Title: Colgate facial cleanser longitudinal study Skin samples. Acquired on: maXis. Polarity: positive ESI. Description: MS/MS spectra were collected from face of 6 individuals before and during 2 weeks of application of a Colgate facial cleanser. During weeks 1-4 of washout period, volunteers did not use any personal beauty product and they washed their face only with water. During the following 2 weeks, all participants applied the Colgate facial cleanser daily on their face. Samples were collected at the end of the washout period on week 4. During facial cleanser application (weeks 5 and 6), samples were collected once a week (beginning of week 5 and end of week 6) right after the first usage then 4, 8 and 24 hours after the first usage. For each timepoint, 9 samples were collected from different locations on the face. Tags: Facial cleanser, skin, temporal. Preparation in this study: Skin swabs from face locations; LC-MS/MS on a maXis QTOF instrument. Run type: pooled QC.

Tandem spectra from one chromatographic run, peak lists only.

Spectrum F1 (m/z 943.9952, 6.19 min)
data = [(233.0514, 0.080), (279.1324, 0.099), (311.2482, 0.078), (332.7852, 0.080), (429.7502, 0.032), (499.2933, 0.073), (625.0027, 0.113), (632.9965, 0.032), (641.1735, 0.071), (759.0440, 0.060), (848.7215, 0.034), (897.9837, 0.069), (941.0439, 0.042), (943.9854, 1.000)]

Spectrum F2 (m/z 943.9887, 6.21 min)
data = [(147.0640, 0.180), (246.0805, 0.137), (396.9426, 0.068), (419.2915, 0.049), (469.1768, 0.161), (580.9650, 0.068), (868.2733, 0.044), (884.9573, 0.186), (885.1912, 0.101), (905.5439, 0.076), (906.0478, 0.079), (943.9893, 1.000)]

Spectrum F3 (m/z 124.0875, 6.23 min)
data = [(123.0426, 0.107), (123.0986, 0.107), (123.9697, 0.133), (124.0419, 0.132), (124.0863, 1.000)]

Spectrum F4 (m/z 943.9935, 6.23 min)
data = [(93.0712, 0.170), (168.9309, 0.041), (177.0457, 0.060), (237.9152, 0.035), (267.8421, 0.035), (270.1416, 0.057), (391.8781, 0.066), (394.1582, 0.035), (414.9209, 0.037), (481.2407, 0.035), (621.1496, 0.043), (747.9606, 0.076), (789.9918, 0.068), (943.9799, 1.000)]

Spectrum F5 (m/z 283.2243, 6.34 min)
data = [(97.0625, 0.125), (100.1233, 0.206), (111.1144, 0.217), (127.9966, 0.064), (145.1040, 0.064), (222.1727, 0.064), (247.2501, 0.160), (249.0468, 0.125), (249.1453, 0.142), (260.0828, 0.160), (265.2558, 0.363), (283.2254, 1.000)]

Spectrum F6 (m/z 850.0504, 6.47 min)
data = [(215.9696, 0.069), (228.9089, 0.116), (282.0691, 0.065), (299.9253, 0.135), (339.9462, 0.073), (426.9738, 0.075), (431.9807, 0.064), (523.9550, 0.094), (543.9476, 0.137), (543.9910, 0.065), (675.9968, 0.141), (807.9974, 0.903), (809.0206, 0.159), (850.0530, 1.000)]

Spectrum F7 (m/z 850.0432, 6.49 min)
data = [(225.9263, 0.046), (236.9622, 0.084), (245.9324, 0.049), (319.9309, 0.054), (339.9368, 0.101), (363.0896, 0.051), (451.9706, 0.101), (471.9801, 0.056), (563.9578, 0.081), (564.9623, 0.047), (675.9868, 0.098), (808.0012, 1.000), (809.0017, 0.094), (850.0394, 0.384)]

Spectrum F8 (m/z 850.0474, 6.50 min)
data = [(217.1041, 0.058), (227.0025, 0.074), (241.0844, 0.055), (248.9137, 0.059), (359.9227, 0.065), (426.6722, 0.049), (431.9374, 0.113), (544.9608, 0.065), (675.9612, 0.080), (694.0240, 0.058), (807.9987, 1.000), (809.0119, 0.254), (810.0253, 0.063), (850.0447, 0.594)]

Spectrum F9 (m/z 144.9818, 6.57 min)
data = [(103.9507, 0.100), (118.0633, 0.086), (121.9642, 0.497), (144.9832, 1.000)]

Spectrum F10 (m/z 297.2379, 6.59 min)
data = [(80.9446, 0.202), (135.1149, 0.218), (213.1104, 0.056), (219.2179, 0.155), (235.2402, 0.341), (237.2214, 0.175), (244.2129, 0.254), (255.2276, 0.179), (257.2369, 0.480), (295.1254, 0.127), (297.2387, 1.000)]

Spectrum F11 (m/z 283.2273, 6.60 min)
data = [(127.1478, 0.096), (135.1183, 0.170), (139.0769, 0.170), (205.1219, 0.156), (207.9744, 0.099), (208.9109, 0.044), (225.2269, 0.114), (241.2541, 0.123), (243.2310, 0.133), (265.2611, 0.148), (283.2234, 1.000)]

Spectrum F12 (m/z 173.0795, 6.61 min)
data = [(131.9244, 0.041), (149.9383, 0.142), (154.8716, 0.029), (155.1062, 0.129), (173.0788, 1.000)]

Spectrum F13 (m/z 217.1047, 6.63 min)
data = [(134.8857, 0.090), (138.0332, 0.203), (190.9850, 0.104), (217.1054, 1.000)]

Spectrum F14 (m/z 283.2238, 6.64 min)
data = [(95.0825, 0.316), (127.1451, 0.275), (163.1511, 0.302), (181.1528, 0.591), (198.1734, 0.470), (223.2051, 0.356), (237.2119, 0.275), (240.2618, 0.127), (243.2273, 1.000), (249.0009, 0.255), (253.9461, 0.121), (265.1302, 0.316), (265.2584, 0.356), (267.1965, 0.369)]

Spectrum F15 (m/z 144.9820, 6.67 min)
data = [(84.0797, 0.132), (103.9585, 0.088), (121.9666, 0.950), (123.9634, 0.081), (135.9692, 0.091), (144.9842, 1.000)]

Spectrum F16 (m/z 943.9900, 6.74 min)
data = [(190.9974, 0.086), (299.9520, 0.112), (362.8752, 0.106), (369.2182, 0.095), (380.2946, 0.040), (445.2170, 0.088), (559.3727, 0.095), (628.9602, 0.088), (646.5511, 0.051), (655.3329, 0.035), (700.2195, 0.070), (702.0259, 0.062), (928.7665, 0.031), (943.9888, 1.000)]

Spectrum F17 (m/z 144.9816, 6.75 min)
data = [(103.9568, 0.148), (121.9685, 0.332), (122.0225, 0.039), (123.9715, 0.131), (144.9835, 1.000)]

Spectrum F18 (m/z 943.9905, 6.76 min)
data = [(296.8225, 0.047), (316.7654, 0.107), (317.7523, 0.050), (465.3279, 0.151), (555.5302, 0.081), (607.4805, 0.052), (615.0466, 0.099), (640.4794, 0.151), (751.4768, 0.047), (829.0881, 0.104), (878.4095, 0.123), (894.3958, 0.050), (915.1777, 0.115), (943.9850, 1.000)]

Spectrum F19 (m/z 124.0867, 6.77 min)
data = [(105.9551, 0.087), (124.0873, 1.000)]

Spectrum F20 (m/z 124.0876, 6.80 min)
data = [(123.0797, 0.092), (123.9655, 0.125), (124.0872, 1.000), (124.2130, 0.030)]

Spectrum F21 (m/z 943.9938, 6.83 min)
data = [(374.8775, 0.086), (402.8489, 0.059), (417.1064, 0.081), (467.8997, 0.041), (493.2515, 0.070), (511.2928, 0.054), (542.8491, 0.050), (627.4329, 0.115), (641.8573, 0.146), (648.2717, 0.090), (722.4742, 0.077), (839.4525, 0.052), (881.4456, 0.059), (943.9963, 1.000)]

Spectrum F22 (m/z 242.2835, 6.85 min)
data = [(109.0410, 0.158), (242.2819, 1.000)]

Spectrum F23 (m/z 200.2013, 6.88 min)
data = [(139.0714, 0.257), (141.0503, 0.153), (166.1121, 0.218), (181.1185, 0.249), (200.1984, 1.000)]

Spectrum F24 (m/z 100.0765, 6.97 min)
data = [(100.0779, 1.000), (100.1124, 0.157)]

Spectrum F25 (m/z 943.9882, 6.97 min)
data = [(138.9148, 0.077), (363.1030, 0.208), (376.7314, 0.050), (381.1972, 0.162), (386.1050, 0.135), (421.1788, 0.166), (557.4061, 0.070), (771.3676, 0.120), (785.3030, 0.070), (829.5067, 0.081), (833.9799, 0.116), (943.9943, 1.000)]

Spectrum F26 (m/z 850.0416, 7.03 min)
data = [(248.9169, 0.067), (283.0898, 0.077), (319.9460, 0.060), (320.9200, 0.097), (383.9664, 0.070), (441.0045, 0.063), (484.0019, 0.059), (675.9650, 0.059), (676.0048, 0.073), (807.9986, 1.000), (809.0042, 0.149), (846.6102, 0.060), (847.5870, 0.079), (850.0449, 0.238)]

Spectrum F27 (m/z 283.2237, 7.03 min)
data = [(177.1659, 0.168), (185.1589, 0.248), (209.0763, 0.204), (209.1978, 0.256), (225.1453, 0.148), (225.2383, 0.108), (243.2261, 0.196), (283.2264, 1.000)]

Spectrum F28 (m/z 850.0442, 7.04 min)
data = [(248.9244, 0.050), (266.1104, 0.059), (315.1140, 0.056), (339.9398, 0.103), (431.9482, 0.080), (544.2264, 0.061), (544.9588, 0.058), (675.9808, 0.213), (805.5201, 0.062), (808.0013, 1.000), (809.0048, 0.177), (846.5809, 0.082), (847.5899, 0.073), (850.0511, 0.540)]

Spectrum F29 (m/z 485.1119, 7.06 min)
data = [(173.0791, 0.042), (225.0542, 0.042), (229.0327, 0.039), (239.1498, 0.064), (260.1174, 0.044), (282.2814, 0.060), (299.0537, 0.054), (299.0869, 0.040), (301.0731, 0.043), (339.0739, 0.041), (357.0772, 0.047), (371.0962, 0.045), (427.1882, 0.069), (485.1161, 1.000)]

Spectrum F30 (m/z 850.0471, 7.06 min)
data = [(166.0293, 0.051), (222.9843, 0.072), (360.9294, 0.067), (388.9895, 0.054), (411.9417, 0.064), (431.9560, 0.081), (564.9466, 0.057), (656.0307, 0.049), (675.9872, 0.175), (695.9737, 0.053), (747.4830, 0.053), (807.9940, 1.000), (809.0081, 0.187), (850.0438, 0.201)]

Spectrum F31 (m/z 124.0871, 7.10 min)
data = [(122.9735, 0.070), (123.0908, 0.070), (123.9623, 0.129), (124.0863, 1.000)]

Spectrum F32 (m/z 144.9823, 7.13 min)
data = [(103.9556, 0.142), (121.9656, 0.764), (131.9613, 0.060), (144.9809, 1.000)]

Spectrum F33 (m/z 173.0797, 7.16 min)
data = [(108.9170, 0.163), (149.9370, 0.145), (157.9760, 0.193), (173.0775, 1.000)]

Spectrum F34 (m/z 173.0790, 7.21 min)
data = [(132.8877, 0.252), (169.9498, 0.191), (173.0775, 1.000)]

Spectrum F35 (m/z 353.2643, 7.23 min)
data = [(173.0384, 0.085), (197.1135, 0.121), (227.1201, 0.130), (230.1392, 0.090), (253.2921, 0.064), (263.1061, 0.041), (297.0629, 0.049), (313.2983, 0.070), (331.1539, 0.122), (331.3041, 0.258), (332.3103, 0.117), (351.1797, 0.064), (351.2450, 0.087), (353.2690, 1.000)]

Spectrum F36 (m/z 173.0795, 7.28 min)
data = [(137.0564, 0.100), (148.9371, 0.080), (156.1051, 0.107), (173.0774, 1.000)]

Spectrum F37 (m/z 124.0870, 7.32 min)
data = [(115.9642, 0.085), (124.0864, 1.000)]

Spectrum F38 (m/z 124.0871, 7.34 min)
data = [(108.0574, 0.068), (124.0875, 1.000)]

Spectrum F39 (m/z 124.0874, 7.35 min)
data = [(105.9574, 0.068), (124.0862, 1.000)]

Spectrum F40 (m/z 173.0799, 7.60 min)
data = [(131.9206, 0.067), (144.0973, 0.140), (167.9601, 0.086), (173.0778, 1.000)]

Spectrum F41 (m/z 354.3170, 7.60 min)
data = [(91.0415, 0.222), (117.0736, 0.228), (118.9675, 0.183), (131.0847, 0.192), (147.0872, 0.168), (222.0497, 0.156), (243.0633, 0.096), (277.2170, 0.117), (305.2684, 0.150), (313.2829, 0.276), (331.2996, 1.000), (332.3030, 0.237), (335.0985, 0.120), (349.3003, 0.174)]

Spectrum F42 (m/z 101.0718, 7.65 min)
data = [(99.5449, 0.123), (101.0712, 1.000)]

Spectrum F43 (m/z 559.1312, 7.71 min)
data = [(131.0721, 0.060), (224.0651, 0.085), (268.9943, 0.056), (281.0584, 0.077), (281.8253, 0.064), (287.0130, 0.071), (299.0762, 0.060), (301.1286, 0.065), (313.0573, 0.058), (358.0575, 0.073), (373.1083, 0.171), (374.1087, 0.107), (447.1202, 0.058), (559.1279, 1.000)]

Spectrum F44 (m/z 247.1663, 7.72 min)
data = [(115.0742, 0.068), (124.0882, 0.518), (125.0884, 0.078), (165.1132, 0.104), (166.0464, 0.022), (190.1261, 0.101), (206.1424, 0.044), (236.7778, 0.028), (245.2276, 0.074), (247.1701, 1.000)]

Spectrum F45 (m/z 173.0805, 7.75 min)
data = [(135.0648, 0.042), (140.9494, 0.130), (149.9437, 0.116), (173.0789, 1.000)]

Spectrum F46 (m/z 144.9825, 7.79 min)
data = [(103.9546, 0.098), (121.9655, 1.000), (123.9632, 0.041), (131.9631, 0.124), (144.9811, 0.812)]

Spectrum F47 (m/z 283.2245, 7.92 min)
data = [(95.0868, 0.243), (170.1761, 0.049), (196.8651, 0.148), (223.1044, 0.175), (244.2344, 0.140), (265.2517, 0.113), (283.2217, 1.000)]

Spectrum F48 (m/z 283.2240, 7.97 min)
data = [(265.2514, 0.144), (267.1587, 0.212), (283.2231, 1.000)]

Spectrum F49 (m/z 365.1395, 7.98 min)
data = [(99.1178, 0.750), (149.0227, 1.000), (247.1306, 0.412), (301.0602, 0.382), (328.9309, 0.140), (363.2606, 0.257)]

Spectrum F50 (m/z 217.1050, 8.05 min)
data = [(114.0962, 0.156), (188.0851, 0.100), (189.1133, 0.100), (217.1035, 1.000)]

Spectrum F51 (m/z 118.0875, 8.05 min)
data = [(80.9405, 0.162), (118.0887, 1.000)]

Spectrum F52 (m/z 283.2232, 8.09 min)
data = [(130.1214, 0.214), (199.0184, 0.158), (218.9005, 0.056), (242.2755, 0.158), (243.2260, 0.115), (261.2373, 0.115), (265.1414, 0.115), (281.2195, 0.192), (283.2245, 1.000)]

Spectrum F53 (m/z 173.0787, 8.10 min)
data = [(94.8258, 0.042), (119.3415, 0.040), (123.7933, 0.040), (125.7871, 0.040), (148.9844, 0.085), (173.0802, 1.000)]

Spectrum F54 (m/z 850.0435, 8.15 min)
data = [(209.0731, 0.087), (244.1564, 0.091), (245.9348, 0.116), (319.9375, 0.079), (359.9402, 0.085), (455.0232, 0.081), (543.9795, 0.083), (552.0037, 0.078), (562.4162, 0.084), (655.9866, 0.211), (675.9919, 0.186), (808.0067, 1.000), (809.0016, 0.215), (850.0417, 0.328)]

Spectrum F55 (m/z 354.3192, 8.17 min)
data = [(95.0172, 0.133), (97.0463, 0.181), (101.0418, 0.116), (139.0729, 0.161), (147.0832, 0.198), (168.1772, 0.166), (257.1254, 0.103), (313.2871, 0.105), (314.2906, 0.163), (331.3040, 0.479), (332.3094, 0.353), (338.3088, 0.114), (349.3338, 0.166), (354.3177, 1.000)]

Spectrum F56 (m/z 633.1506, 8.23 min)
data = [(224.0638, 0.059), (226.0372, 0.055), (268.9879, 0.065), (299.0743, 0.065), (300.0778, 0.091), (357.0691, 0.122), (371.1049, 0.073), (373.0771, 0.055), (373.1086, 0.102), (374.1113, 0.057), (413.2699, 0.070), (447.1145, 0.103), (630.0371, 0.056), (633.1522, 1.000)]

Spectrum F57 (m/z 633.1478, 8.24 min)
data = [(123.0765, 0.094), (223.0639, 0.094), (225.0618, 0.150), (313.1928, 0.097), (357.0551, 0.099), (371.1031, 0.226), (372.0923, 0.101), (431.0785, 0.118), (447.1189, 0.094), (448.1291, 0.125), (597.1537, 0.121), (631.3198, 0.097), (631.4021, 0.097), (633.1509, 1.000)]

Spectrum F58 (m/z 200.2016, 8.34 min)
data = [(142.0163, 0.143), (200.2018, 1.000)]

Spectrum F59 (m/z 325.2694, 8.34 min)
data = [(87.0440, 0.873), (98.9878, 0.774), (164.1563, 0.774), (177.1315, 0.634), (186.1609, 0.746), (203.1864, 0.253), (268.2750, 0.549), (285.2714, 0.549), (307.1714, 0.605), (323.1682, 0.324), (323.2545, 1.000)]

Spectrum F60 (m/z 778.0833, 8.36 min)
data = [(197.2294, 0.076), (235.1542, 0.088), (268.1756, 0.089), (291.1769, 0.074), (297.9337, 0.061), (372.1107, 0.061), (429.9591, 0.105), (446.2521, 0.067), (541.9597, 0.097), (561.9792, 0.063), (693.9830, 1.000), (736.0345, 0.160), (737.0403, 0.118), (778.0835, 0.177)]

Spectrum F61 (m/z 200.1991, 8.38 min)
data = [(182.9726, 0.126), (200.1966, 1.000)]

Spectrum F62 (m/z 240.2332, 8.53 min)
data = [(121.0983, 0.028), (240.2304, 1.000)]

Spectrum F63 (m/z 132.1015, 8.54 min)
data = [(121.9661, 1.000)]

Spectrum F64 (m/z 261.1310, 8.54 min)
data = [(204.1357, 0.149), (261.1297, 1.000)]

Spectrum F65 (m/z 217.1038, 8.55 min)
data = [(93.1174, 0.043), (217.1061, 1.000)]

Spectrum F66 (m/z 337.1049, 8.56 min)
data = [(184.1658, 0.324), (228.0592, 0.157), (295.1452, 0.463), (331.2089, 0.445), (335.1529, 0.759), (335.2203, 1.000)]

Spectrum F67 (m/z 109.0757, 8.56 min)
data = [(98.9452, 0.421), (109.0759, 1.000)]

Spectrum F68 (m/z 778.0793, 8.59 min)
data = [(225.9249, 0.205), (249.1371, 0.173), (291.2151, 0.146), (317.9399, 0.244), (320.9229, 0.190), (355.0788, 0.273), (360.0390, 0.168), (429.9518, 0.166), (452.9391, 0.144), (470.9639, 0.137), (497.2686, 0.202), (693.9972, 1.000), (694.9990, 0.254), (736.0451, 0.568)]

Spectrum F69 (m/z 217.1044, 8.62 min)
data = [(159.0824, 0.029), (159.9667, 0.104), (217.1052, 1.000)]

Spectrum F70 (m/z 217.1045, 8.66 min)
data = [(80.9507, 0.112), (161.8866, 0.014), (217.1046, 1.000)]

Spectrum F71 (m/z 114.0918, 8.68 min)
data = [(113.0697, 0.201), (114.0915, 1.000)]

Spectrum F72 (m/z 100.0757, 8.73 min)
data = [(81.0703, 0.177), (100.0773, 1.000)]

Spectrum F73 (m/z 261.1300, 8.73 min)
data = [(99.0417, 0.135), (224.8634, 0.114), (261.1278, 1.000)]

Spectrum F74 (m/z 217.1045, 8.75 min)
data = [(114.0922, 0.132), (177.1303, 0.100), (217.1063, 1.000)]

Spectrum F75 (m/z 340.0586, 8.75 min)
data = [(225.0512, 0.190), (235.1289, 0.132), (247.2370, 0.158), (279.1533, 0.146), (279.2189, 0.132), (285.2188, 0.199), (289.2132, 0.140), (294.2017, 0.211), (321.3174, 0.205), (322.2296, 0.132), (323.3248, 0.140), (338.1107, 0.137), (338.3406, 1.000), (340.0577, 0.956)]

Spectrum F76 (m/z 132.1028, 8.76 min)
data = [(121.9672, 1.000), (122.9629, 0.087), (123.9658, 0.125), (132.0996, 0.562)]

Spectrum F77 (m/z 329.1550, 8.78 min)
data = [(122.0662, 0.061), (239.2440, 0.183), (253.1266, 0.199), (257.2467, 0.153), (282.2838, 0.165), (309.2815, 0.202), (311.1845, 0.113), (327.2021, 0.168), (327.2518, 0.856), (329.1529, 1.000)]

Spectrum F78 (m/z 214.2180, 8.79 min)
data = [(172.0599, 0.137), (195.1019, 0.170), (214.2163, 1.000)]

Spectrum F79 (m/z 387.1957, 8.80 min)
data = [(169.1549, 0.167), (277.9107, 0.059), (301.1360, 0.127), (311.2313, 0.164), (369.2768, 0.056), (385.1786, 0.148), (385.2550, 0.327), (387.1985, 1.000)]

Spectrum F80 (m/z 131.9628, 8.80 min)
data = [(121.9660, 1.000)]

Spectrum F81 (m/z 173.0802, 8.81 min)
data = [(90.5342, 0.057), (147.0667, 0.204), (148.2969, 0.063), (173.0798, 1.000)]

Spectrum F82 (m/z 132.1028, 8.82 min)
data = [(121.9689, 1.000)]

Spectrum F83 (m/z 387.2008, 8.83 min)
data = [(99.0484, 0.136), (127.0734, 0.097), (195.1019, 0.181), (385.2337, 0.126), (385.2578, 0.181), (385.2967, 0.167), (387.2013, 1.000)]

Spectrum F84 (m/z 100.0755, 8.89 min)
data = [(93.3923, 0.040), (100.0752, 1.000)]

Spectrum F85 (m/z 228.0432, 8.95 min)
data = [(131.1232, 0.511), (144.8583, 0.135), (185.1614, 0.241), (228.0438, 1.000)]

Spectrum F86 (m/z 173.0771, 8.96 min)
data = [(87.2915, 0.051), (173.0782, 1.000)]

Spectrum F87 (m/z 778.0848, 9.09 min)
data = [(223.0614, 0.284), (225.0414, 0.178), (299.0637, 0.234), (355.0688, 0.438), (356.0708, 0.229), (360.0384, 0.125), (371.1019, 0.287), (372.1040, 0.229), (445.1219, 0.127), (693.9892, 1.000), (694.9952, 0.190), (736.0338, 0.200), (737.0373, 0.163), (778.0809, 0.308)]

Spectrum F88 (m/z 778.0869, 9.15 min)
data = [(175.1236, 0.056), (179.1060, 0.064), (224.0733, 0.076), (245.9385, 0.057), (246.9212, 0.078), (297.9328, 0.058), (355.0799, 0.069), (372.0968, 0.094), (561.9657, 0.065), (585.4135, 0.057), (663.4527, 0.063), (693.9893, 1.000), (736.0311, 0.193), (778.0941, 0.182)]

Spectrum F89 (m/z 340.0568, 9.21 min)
data = [(135.0789, 0.142), (198.0351, 0.104), (281.2379, 0.074), (283.1067, 0.072), (293.2844, 0.135), (312.2495, 0.113), (338.3353, 0.178), (340.0601, 1.000)]

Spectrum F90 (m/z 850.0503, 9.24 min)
data = [(117.0901, 0.109), (175.1385, 0.063), (233.1707, 0.067), (245.9379, 0.060), (297.9348, 0.045), (355.0761, 0.075), (359.9447, 0.043), (543.9596, 0.059), (675.9720, 0.109), (807.9958, 1.000), (809.0034, 0.130), (850.0509, 0.787)]

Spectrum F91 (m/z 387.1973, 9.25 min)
data = [(167.1033, 0.225), (177.0043, 0.284), (199.1327, 0.181), (216.0043, 0.232), (289.1767, 0.173), (290.0201, 0.173), (339.3399, 0.159), (340.3524, 0.184), (341.1991, 0.229), (353.1862, 0.262), (385.1596, 0.247), (385.2507, 0.491), (385.2849, 0.469), (387.1950, 1.000)]
